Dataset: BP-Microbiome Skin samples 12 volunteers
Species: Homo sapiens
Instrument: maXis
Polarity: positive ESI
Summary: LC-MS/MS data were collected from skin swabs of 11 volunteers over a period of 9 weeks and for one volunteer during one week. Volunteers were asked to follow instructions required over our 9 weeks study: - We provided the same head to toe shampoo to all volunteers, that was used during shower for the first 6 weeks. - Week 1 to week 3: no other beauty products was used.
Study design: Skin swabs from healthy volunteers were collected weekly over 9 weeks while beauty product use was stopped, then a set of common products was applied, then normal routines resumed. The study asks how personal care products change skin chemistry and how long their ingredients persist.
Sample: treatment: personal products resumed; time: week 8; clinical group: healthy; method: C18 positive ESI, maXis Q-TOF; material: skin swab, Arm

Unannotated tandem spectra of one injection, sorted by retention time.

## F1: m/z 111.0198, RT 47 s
|mass/charge|abundance|
|---:|---:|
|87.0023|781|
|88.0217|453|
|92.9474|474|
|93.0682|372|
|96.0075|891|
|98.8671|124|
|99.0143|1000|
|100.0341|460|
|103.1242|321|
|106.0108|445|
|108.0172|511|

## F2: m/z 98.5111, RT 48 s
|mass/charge|abundance|
|---:|---:|
|77.9958|1000|
|87.0045|844|

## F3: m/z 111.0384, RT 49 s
|mass/charge|abundance|
|---:|---:|
|87.0027|532|
|88.0236|873|
|96.0081|724|
|99.0120|1000|
|105.0127|819|
|108.0180|553|
|109.0411|277|
|111.0388|798|

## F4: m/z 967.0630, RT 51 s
|mass/charge|abundance|
|---:|---:|
|134.9999|173|
|207.0593|202|
|354.0724|235|
|389.1895|191|
|451.4804|209|
|523.9662|155|
|565.9615|170|
|570.7866|130|
|701.8140|148|
|736.7814|227|
|789.9872|159|
|790.7120|130|
|798.7765|137|
|800.7667|141|
|814.6424|184|
|853.8102|209|
|884.4308|202|
|918.5829|177|
|922.0064|1000|
|922.1268|184|
|923.0044|267|
|930.9820|134|

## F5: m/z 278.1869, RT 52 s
|mass/charge|abundance|
|---:|---:|
|93.0682|607|
|104.0672|554|
|144.0629|438|
|191.0805|464|
|219.0684|339|
|220.1378|491|
|223.0913|223|
|234.9618|438|
|240.9939|322|
|259.1231|357|
|260.0583|420|
|265.9873|455|
|278.1882|1000|

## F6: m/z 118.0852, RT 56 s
|mass/charge|abundance|
|---:|---:|
|105.8616|60|
|118.0862|1000|

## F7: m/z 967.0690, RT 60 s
|mass/charge|abundance|
|---:|---:|
|97.0218|177|
|188.0261|157|
|227.0759|224|
|227.9214|192|
|256.0825|243|
|262.1078|161|
|319.9288|239|
|463.9117|141|
|468.9133|157|
|563.9633|196|
|593.9764|208|
|676.9750|196|
|677.9901|220|
|715.3237|196|
|720.1223|149|
|741.4404|208|
|819.8824|169|
|821.1808|161|
|870.2698|149|
|912.0156|165|
|922.0075|1000|
|923.0110|251|

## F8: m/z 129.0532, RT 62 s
|mass/charge|abundance|
|---:|---:|
|90.9478|1000|
|110.0190|924|
|111.9667|667|

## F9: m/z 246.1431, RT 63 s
|mass/charge|abundance|
|---:|---:|
|86.0983|504|
|90.9763|407|
|105.0694|584|
|114.0504|283|
|139.0700|363|
|151.0780|451|
|175.9911|301|
|183.1087|496|
|205.0077|637|
|205.0589|469|
|209.0234|150|
|211.0315|345|
|229.1137|1000|
|229.1596|354|
|229.9397|496|
|230.1206|177|
|246.1440|407|

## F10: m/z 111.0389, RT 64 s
|mass/charge|abundance|
|---:|---:|
|79.0174|304|
|87.0027|261|
|93.0682|275|
|96.0081|701|
|97.0278|720|
|99.0130|1000|
|99.0265|155|

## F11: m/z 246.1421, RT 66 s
|mass/charge|abundance|
|---:|---:|
|86.1168|136|
|130.0841|325|
|132.1007|292|
|183.1151|273|
|187.0026|396|
|210.0018|201|
|211.1615|253|
|229.1199|1000|

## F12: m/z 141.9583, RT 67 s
|mass/charge|abundance|
|---:|---:|
|82.0268|746|
|106.9381|730|
|123.0466|1000|
|124.9559|1000|
|125.0570|238|

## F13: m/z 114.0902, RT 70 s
|mass/charge|abundance|
|---:|---:|
|113.0569|325|
|113.0760|89|
|114.0899|1000|

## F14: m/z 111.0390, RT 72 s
|mass/charge|abundance|
|---:|---:|
|91.0275|300|
|96.0081|294|
|99.0125|1000|
|100.0328|412|
|111.0388|382|

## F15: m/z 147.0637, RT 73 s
|mass/charge|abundance|
|---:|---:|
|88.9812|250|
|101.0095|288|
|101.0594|250|
|102.8862|168|
|111.0430|620|
|115.8364|288|
|118.0684|402|
|128.9527|272|
|129.0547|1000|
|129.9594|207|
|130.0115|310|

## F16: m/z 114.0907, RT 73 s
|mass/charge|abundance|
|---:|---:|
|113.0589|248|
|114.0737|270|
|114.0909|1000|

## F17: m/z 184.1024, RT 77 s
|mass/charge|abundance|
|---:|---:|
|85.0666|419|
|90.9440|310|
|95.0482|381|
|97.9656|361|
|112.9554|290|
|114.9672|355|
|123.0421|335|
|126.0917|439|
|131.9729|1000|
|132.9749|335|
|141.9560|387|
|141.9803|387|
|142.9579|426|
|148.9753|368|
|150.9532|252|
|156.1359|413|
|159.9682|574|
|161.9697|329|
|162.9681|329|
|165.0889|413|
|167.1078|290|
|177.9772|626|

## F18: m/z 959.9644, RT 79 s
|mass/charge|abundance|
|---:|---:|
|271.0953|177|
|391.8688|401|
|391.9711|190|
|391.9986|252|
|485.2126|286|
|537.9186|163|
|551.9703|211|
|591.8947|395|
|592.7172|388|
|596.7265|177|
|678.6880|354|
|688.9966|286|
|700.8979|299|
|707.2647|184|
|743.1409|231|
|858.4694|265|
|904.9330|224|
|921.1334|224|
|946.9663|211|
|957.3945|163|
|957.9613|320|
|959.9637|1000|

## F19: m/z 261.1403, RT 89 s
|mass/charge|abundance|
|---:|---:|
|86.0924|257|
|97.0649|330|
|97.0993|223|
|99.1204|214|
|102.0552|248|
|132.1005|223|
|143.1054|248|
|143.9938|354|
|158.0196|345|
|168.1065|243|
|170.1178|223|
|189.0881|354|
|198.1075|277|
|202.0497|281|
|203.1108|325|
|220.0023|209|
|227.1209|214|
|243.0366|219|
|243.9906|228|
|245.1004|219|
|250.1839|214|
|261.1374|1000|

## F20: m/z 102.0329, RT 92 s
|mass/charge|abundance|
|---:|---:|
|88.0230|1000|
|97.0285|525|
|100.0249|108|

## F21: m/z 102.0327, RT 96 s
|mass/charge|abundance|
|---:|---:|
|79.0163|1000|
|88.0237|619|
|91.0958|203|
|100.0329|449|

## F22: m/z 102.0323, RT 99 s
|mass/charge|abundance|
|---:|---:|
|79.0139|316|
|88.0226|278|
|97.0263|1000|

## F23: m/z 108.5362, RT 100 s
|mass/charge|abundance|
|---:|---:|
|87.0008|417|
|93.3004|583|
|94.6533|404|
|96.0081|431|
|97.5140|411|
|98.5138|1000|
|99.5027|53|

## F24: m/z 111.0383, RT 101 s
|mass/charge|abundance|
|---:|---:|
|87.0009|779|
|88.0218|414|
|96.0062|1000|
|100.0150|359|

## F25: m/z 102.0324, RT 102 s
|mass/charge|abundance|
|---:|---:|
|82.8390|413|
|90.5263|348|
|97.0263|1000|
|97.1060|71|
|99.5344|353|

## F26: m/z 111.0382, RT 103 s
|mass/charge|abundance|
|---:|---:|
|79.0167|1000|
|82.0196|173|
|87.0037|918|
|88.0218|653|
|98.8533|82|
|98.9522|122|
|99.0125|623|
|100.0325|908|
|108.0098|194|

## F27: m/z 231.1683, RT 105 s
|mass/charge|abundance|
|---:|---:|
|95.0851|400|
|96.9180|464|
|127.0367|386|
|132.1007|293|
|142.9556|293|
|144.9878|550|
|162.9656|271|
|171.0654|322|
|185.9249|322|
|188.1270|371|
|197.2130|500|
|199.0374|186|
|202.0694|257|
|208.9688|350|
|213.9234|271|
|223.1151|322|
|231.1690|1000|

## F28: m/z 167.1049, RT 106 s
|mass/charge|abundance|
|---:|---:|
|80.9446|542|
|98.9541|764|
|131.9317|806|
|138.9809|722|
|139.9787|611|
|141.0486|625|
|148.9740|444|
|149.0808|1000|
|149.9681|931|
|151.0917|667|
|151.0983|444|
|151.1059|833|
|159.9822|486|
|167.1027|458|

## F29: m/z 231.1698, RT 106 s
|mass/charge|abundance|
|---:|---:|
|105.0327|523|
|117.9967|477|
|132.1044|485|
|144.0677|516|
|153.1127|400|
|161.0098|300|
|170.8133|46|
|186.1689|362|
|188.1433|362|
|231.1687|1000|

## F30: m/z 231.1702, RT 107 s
|mass/charge|abundance|
|---:|---:|
|100.0468|478|
|118.0831|419|
|132.1098|559|
|133.0988|412|
|173.1204|368|
|177.1270|397|
|184.1266|353|
|186.1364|353|
|188.1324|500|
|195.1137|419|
|231.1725|1000|

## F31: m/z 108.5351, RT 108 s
|mass/charge|abundance|
|---:|---:|
|90.9497|193|
|96.0081|190|
|96.4879|86|
|98.5119|1000|
|98.5709|92|
|100.1781|89|

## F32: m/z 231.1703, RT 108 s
|mass/charge|abundance|
|---:|---:|
|113.0590|361|
|116.0655|251|
|132.1030|584|
|139.1075|210|
|168.0987|237|
|188.1215|260|
|196.9562|55|
|203.1730|123|
|213.1130|279|
|213.1652|178|
|213.9699|123|
|214.1212|155|
|214.9860|173|
|215.0880|201|
|231.1707|1000|

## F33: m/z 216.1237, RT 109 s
|mass/charge|abundance|
|---:|---:|
|86.0946|962|
|159.0808|453|
|161.0628|943|
|181.0991|226|
|182.0849|830|
|183.1039|1000|
|194.0156|113|
|196.9395|868|
|210.9564|566|

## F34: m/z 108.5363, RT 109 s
|mass/charge|abundance|
|---:|---:|
|81.0341|750|
|87.0045|1000|
|90.9573|417|
|93.0606|510|
|98.8731|271|
|99.0590|219|

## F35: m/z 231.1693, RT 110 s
|mass/charge|abundance|
|---:|---:|
|94.0682|146|
|113.0569|194|
|115.0781|185|
|117.0743|182|
|136.9494|134|
|139.0700|185|
|144.9902|124|
|146.0093|242|
|157.9920|115|
|188.1215|172|
|213.1594|169|
|215.1697|64|
|225.9718|143|
|231.1704|1000|

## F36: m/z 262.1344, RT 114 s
|mass/charge|abundance|
|---:|---:|
|86.0909|810|
|110.0711|889|
|115.0824|984|
|123.8992|95|
|143.9985|952|
|156.0689|651|
|167.1027|556|
|172.0518|1000|
|172.0914|952|
|174.0791|476|
|184.0350|651|
|187.8299|397|
|188.0643|762|
|188.1352|714|
|188.9869|397|
|199.0094|810|
|203.0965|603|
|216.1155|857|
|220.0818|968|
|243.0412|666|
|243.2272|508|
|260.1129|984|

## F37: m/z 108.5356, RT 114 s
|mass/charge|abundance|
|---:|---:|
|86.0061|205|
|98.5121|1000|

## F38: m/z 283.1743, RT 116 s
|mass/charge|abundance|
|---:|---:|
|89.0562|474|
|103.0758|249|
|133.0848|763|
|139.1145|231|
|151.0656|451|
|151.0949|318|
|159.1184|260|
|185.0828|295|
|189.0688|306|
|191.0723|301|
|208.0645|341|
|218.0016|254|
|219.2244|341|
|225.2163|289|
|231.1409|289|
|236.9833|318|
|239.1488|353|
|247.1274|243|
|251.8878|358|
|265.1579|220|
|265.2615|295|
|283.1707|1000|

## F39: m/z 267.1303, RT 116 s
|mass/charge|abundance|
|---:|---:|
|118.1587|714|
|121.1005|330|
|170.1488|303|
|189.1590|607|
|252.0992|464|
|267.1306|1000|

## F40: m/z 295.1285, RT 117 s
|mass/charge|abundance|
|---:|---:|
|111.0116|376|
|120.0792|552|
|129.8733|176|
|130.0428|440|
|131.0654|408|
|136.0715|336|
|166.0875|1000|
|170.9744|248|
|177.0880|448|
|186.0872|352|
|232.9245|424|
|233.0945|496|
|235.0471|104|
|235.1111|376|
|235.1446|272|
|236.0845|240|
|237.1180|720|
|248.1316|400|
|250.0737|304|
|259.1007|312|
|268.9556|424|
|279.1235|352|

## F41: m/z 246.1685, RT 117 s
|mass/charge|abundance|
|---:|---:|
|85.0255|193|
|118.0615|230|
|135.0784|93|
|141.0769|97|
|142.0585|178|
|144.0796|167|
|145.0141|164|
|156.0788|138|
|186.9699|230|
|187.0948|152|
|188.0705|253|
|189.0715|201|
|205.0076|197|
|209.9499|145|
|229.0963|160|
|244.0339|100|
|246.1668|1000|

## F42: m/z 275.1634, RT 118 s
|mass/charge|abundance|
|---:|---:|
|84.0466|481|
|90.0514|329|
|111.0784|671|
|113.0209|266|
|128.1094|449|
|129.0656|323|
|130.0465|665|
|147.0736|456|
|159.8188|190|
|167.0205|291|
|188.0724|411|
|194.9832|291|
|195.0748|449|
|215.1376|291|
|228.8948|190|
|230.0844|437|
|240.1295|266|
|253.0186|424|
|254.7703|165|
|257.1482|1000|
|258.1512|266|
|264.0617|494|

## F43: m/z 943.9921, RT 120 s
|mass/charge|abundance|
|---:|---:|
|184.0969|190|
|213.0926|313|
|217.0429|270|
|311.0414|194|
|312.9551|246|
|327.0617|190|
|330.9705|204|
|365.9382|180|
|388.9267|275|
|424.4663|256|
|426.9642|190|
|471.1370|246|
|488.0014|204|
|681.9855|232|
|690.4583|190|
|735.7348|213|
|770.9807|294|
|799.0853|180|
|832.6764|190|
|864.5257|171|
|868.9796|171|
|943.9946|1000|

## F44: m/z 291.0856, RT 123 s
|mass/charge|abundance|
|---:|---:|
|85.0666|484|
|107.0450|281|
|123.0436|820|
|132.1053|219|
|139.0380|1000|
|139.0747|156|
|161.0577|281|
|165.0506|383|
|167.0667|102|
|190.2241|133|
|207.0679|273|
|211.1008|375|
|223.0943|453|
|227.1268|336|
|235.0959|227|
|237.1303|125|
|245.8852|398|
|249.0826|281|
|291.0823|523|

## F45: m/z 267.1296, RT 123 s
|mass/charge|abundance|
|---:|---:|
|117.0915|223|
|117.1237|110|
|126.9112|146|
|149.0177|121|
|170.0529|172|
|182.2217|62|
|189.0880|125|
|191.1767|242|
|193.0421|128|
|207.0564|128|
|207.0993|168|
|208.0904|183|
|226.9500|70|
|228.2336|275|
|230.1145|249|
|249.8506|179|
|250.1289|212|
|251.0493|201|
|251.1343|121|
|253.8066|66|
|265.1353|132|
|267.1299|1000|

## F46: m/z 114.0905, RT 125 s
|mass/charge|abundance|
|---:|---:|
|102.0110|292|
|114.0921|1000|

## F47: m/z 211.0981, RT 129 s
|mass/charge|abundance|
|---:|---:|
|105.0306|716|
|144.1033|836|
|154.0882|1000|
|163.0466|911|
|165.0964|657|
|168.1088|552|
|170.0812|358|
|192.9452|791|
|195.1468|731|

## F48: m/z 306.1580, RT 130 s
|mass/charge|abundance|
|---:|---:|
|107.0696|288|
|125.0547|194|
|137.0564|241|
|194.0791|257|
|213.1215|152|
|219.0565|346|
|229.1323|162|
|230.0179|220|
|236.1057|225|
|240.1304|257|
|246.1220|188|
|254.1454|225|
|264.0712|246|
|270.1892|277|
|274.1543|330|
|278.1018|168|
|279.0209|325|
|281.9974|283|
|285.2214|257|
|287.0844|267|
|301.0329|288|
|306.1602|1000|

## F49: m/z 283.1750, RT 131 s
|mass/charge|abundance|
|---:|---:|
|87.0398|154|
|89.0594|293|
|101.0574|139|
|115.0760|129|
|125.0948|151|
|133.0851|189|
|134.0900|149|
|163.1458|159|
|178.0171|139|
|178.1179|184|
|184.0242|141|
|219.1420|139|
|221.1448|131|
|223.0935|265|
|231.0473|126|
|233.0672|129|
|239.1479|199|
|260.0937|177|
|260.7128|263|
|265.0382|144|
|270.0881|149|
|283.1762|1000|

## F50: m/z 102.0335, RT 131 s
|mass/charge|abundance|
|---:|---:|
|79.0157|302|
|84.9566|754|
|90.0175|943|
|97.0257|1000|

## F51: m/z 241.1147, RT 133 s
|mass/charge|abundance|
|---:|---:|
|87.0175|275|
|99.0471|521|
|155.1513|345|
|156.1931|409|
|163.0748|199|
|164.0765|287|
|181.0794|1000|
|182.0874|281|
|205.1130|298|
|209.1212|281|
|210.0565|111|
|211.1413|281|
|223.1151|298|
|224.1169|222|
|225.0762|152|
|231.0443|263|
|233.1279|99|
|241.1146|257|

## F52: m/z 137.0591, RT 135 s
|mass/charge|abundance|
|---:|---:|
|84.9566|183|
|94.0392|132|
|118.9552|221|
|120.0440|140|
|137.0573|1000|

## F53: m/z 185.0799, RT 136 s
|mass/charge|abundance|
|---:|---:|
|86.0946|417|
|99.0451|371|
|107.0867|490|
|113.9591|324|
|117.9815|377|
|121.0633|391|
|125.0547|311|
|132.9703|424|
|139.0887|285|
|141.0839|278|
|146.9042|324|
|151.0729|364|
|153.0364|371|
|153.0548|384|
|154.0623|742|
|161.9773|278|
|167.0718|298|
|171.0654|305|
|179.9814|517|
|185.0811|1000|

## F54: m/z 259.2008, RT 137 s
|mass/charge|abundance|
|---:|---:|
|100.0348|217|
|102.9184|182|
|118.0550|313|
|130.9789|182|
|156.1371|1000|
|163.1102|379|
|165.0991|308|
|165.1221|207|
|183.0787|222|
|183.0975|197|
|200.1326|252|
|201.8603|71|
|212.1649|232|
|216.1593|227|
|217.0399|187|
|241.1481|278|

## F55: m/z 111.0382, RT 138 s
|mass/charge|abundance|
|---:|---:|
|87.0052|523|
|98.5111|523|
|99.0111|360|
|99.1520|131|
|99.5066|248|
|99.5315|1000|
|108.5372|530|

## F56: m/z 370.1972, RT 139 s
|mass/charge|abundance|
|---:|---:|
|103.0436|483|
|118.0852|362|
|120.0701|463|
|129.0996|416|
|137.0607|913|
|140.0634|335|
|147.0441|329|
|167.0660|483|
|178.0276|376|
|185.0828|349|
|192.1840|403|
|203.0427|477|
|213.0172|396|
|235.0044|342|
|269.1252|396|
|273.1547|329|
|296.1688|396|
|304.1233|362|
|315.3688|376|
|324.1884|832|
|325.1949|349|
|370.1998|1000|

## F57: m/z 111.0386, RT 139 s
|mass/charge|abundance|
|---:|---:|
|78.0134|129|
|87.0008|1000|
|96.0081|524|
|108.0201|367|

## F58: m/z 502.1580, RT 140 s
|mass/charge|abundance|
|---:|---:|
|113.0315|182|
|120.0810|209|
|154.0908|182|
|185.0809|190|
|213.1230|186|
|233.0580|209|
|245.0598|186|
|268.2258|293|
|300.9571|182|
|309.1301|198|
|314.2295|190|
|317.0821|304|
|321.1388|224|
|323.1226|224|
|330.0778|198|
|336.2827|205|
|357.1012|179|
|374.0985|278|
|435.8581|255|
|454.0945|213|
|457.0732|213|
|502.1599|1000|

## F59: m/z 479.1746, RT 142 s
|mass/charge|abundance|
|---:|---:|
|107.0512|539|
|115.0372|427|
|144.0009|359|
|178.0638|252|
|185.0786|812|
|194.0558|415|
|195.0942|265|
|197.0766|718|
|209.0811|1000|
|220.0729|273|
|221.0789|504|
|225.0225|295|
|225.0702|261|
|227.0910|590|
|239.1304|410|
|251.0884|346|
|261.1527|342|
|263.0945|402|
|265.0899|269|
|299.1011|466|
|395.1062|261|
|470.7531|342|

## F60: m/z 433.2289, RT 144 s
|mass/charge|abundance|
|---:|---:|
|130.1203|412|
|137.0564|311|
|137.0773|419|
|153.0634|351|
|159.0757|331|
|165.0914|351|
|187.0677|338|
|187.1057|399|
|202.0862|426|
|203.0666|716|
|213.1041|358|
|231.1711|351|
|251.0711|311|
|261.1429|344|
|284.1249|635|
|302.1306|1000|
|303.0901|426|
|358.9969|338|
|379.1136|500|
|416.2494|318|
|431.2420|318|
|431.2690|432|

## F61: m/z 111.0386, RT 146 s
|mass/charge|abundance|
|---:|---:|
|86.9786|832|
|87.0046|952|
|91.1186|1000|

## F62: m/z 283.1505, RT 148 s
|mass/charge|abundance|
|---:|---:|
|85.0960|649|
|95.0464|519|
|111.1164|688|
|122.0761|636|
|167.1645|831|
|168.0988|610|
|173.0787|454|
|177.1086|532|
|177.1297|688|
|187.1223|792|
|191.1081|532|
|206.1479|506|
|209.1213|714|
|214.0893|480|
|220.1616|792|
|225.1181|753|
|229.1236|571|
|237.2345|480|
|243.1332|909|
|251.0400|857|
|281.1338|571|
|283.1522|1000|

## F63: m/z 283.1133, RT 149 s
|mass/charge|abundance|
|---:|---:|
|88.0722|612|
|99.0432|955|
|109.0639|1000|
|121.0852|970|
|125.0526|791|
|133.0830|716|
|139.1099|851|
|177.1111|955|
|190.1227|672|
|200.0343|597|
|205.0077|866|
|210.0335|747|
|211.1413|567|
|213.0985|672|
|224.1348|776|
|237.0416|642|
|239.1489|597|
|243.1373|806|
|248.0628|612|
|265.1411|747|
|267.1168|761|
|281.1237|791|
